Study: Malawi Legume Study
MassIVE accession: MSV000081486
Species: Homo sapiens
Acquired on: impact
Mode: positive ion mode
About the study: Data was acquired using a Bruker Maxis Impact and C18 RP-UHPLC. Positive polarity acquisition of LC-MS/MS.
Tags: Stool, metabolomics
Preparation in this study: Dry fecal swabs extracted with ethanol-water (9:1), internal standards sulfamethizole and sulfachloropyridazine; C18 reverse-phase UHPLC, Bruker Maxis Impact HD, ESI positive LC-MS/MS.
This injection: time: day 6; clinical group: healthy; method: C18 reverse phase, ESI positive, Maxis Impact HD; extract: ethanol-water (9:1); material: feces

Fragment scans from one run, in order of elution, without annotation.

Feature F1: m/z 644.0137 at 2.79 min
Product m/z  intensity
149.059  1410
315.116  815
329.153  793
384.426  749
395.987  771
543.610  771
557.005  793
641.005  1057
641.234  815
644.012  10000

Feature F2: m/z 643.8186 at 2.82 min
Product m/z  intensity
138.055  10000
144.064  3795
168.071  3879
337.106  5517
366.144  6899
368.146  4396
389.094  4742
539.994  5261
602.009  3621
641.014  5174

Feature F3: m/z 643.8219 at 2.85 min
Product m/z  intensity
138.056  6090
204.087  5410
276.969  2513
282.085  1643
329.162  3045
330.206  2270
337.107  2899
366.137  10000
367.151  2175
547.570  2029

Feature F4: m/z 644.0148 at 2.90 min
Product m/z  intensity
75.040  782
149.053  1223
204.083  856
243.204  831
273.118  758
315.127  1663
349.090  880
386.928  831
602.018  1931
644.009  10000

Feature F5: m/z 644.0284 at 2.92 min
Product m/z  intensity
149.056  5287
157.094  3908
205.093  3676
229.057  3908
282.093  7584
329.160  4942
394.699  4481
462.156  3908
641.007  10000
641.507  5058

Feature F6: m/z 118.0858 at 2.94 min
Product m/z  intensity
102.927  269
118.086  10000

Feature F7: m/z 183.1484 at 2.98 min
Product m/z  intensity
77.005  944
95.046  578
117.937  520
119.983  790
132.026  616
141.958  983
154.009  482
156.139  10000
159.966  1985
183.151  6108

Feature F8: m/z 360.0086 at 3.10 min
Product m/z  intensity
105.033  2006
110.069  975
163.075  10000
164.077  2590
250.074  1142
269.937  780
278.975  1115
309.955  864
338.907  864
339.199  891

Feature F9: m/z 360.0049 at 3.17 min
Product m/z  intensity
105.035  1183
116.070  643
149.059  1141
150.072  706
163.075  10000
164.078  726
191.090  602
203.025  685
224.975  830
247.035  623

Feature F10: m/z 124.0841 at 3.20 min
Product m/z  intensity
79.056  547
95.043  428
95.085  428
102.972  643
105.934  667
108.961  428
124.086  10000

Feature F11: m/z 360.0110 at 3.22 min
Product m/z  intensity
105.033  2725
121.066  836
163.075  10000
164.075  2322
168.923  1022
181.123  1177
201.122  867
328.680  898
329.046  898
336.993  805

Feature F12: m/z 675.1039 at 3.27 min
Product m/z  intensity
87.101  697
233.074  741
337.105  5991
365.138  10000
366.132  2070
490.159  719
513.268  741
587.135  1242
672.997  784
675.114  1177
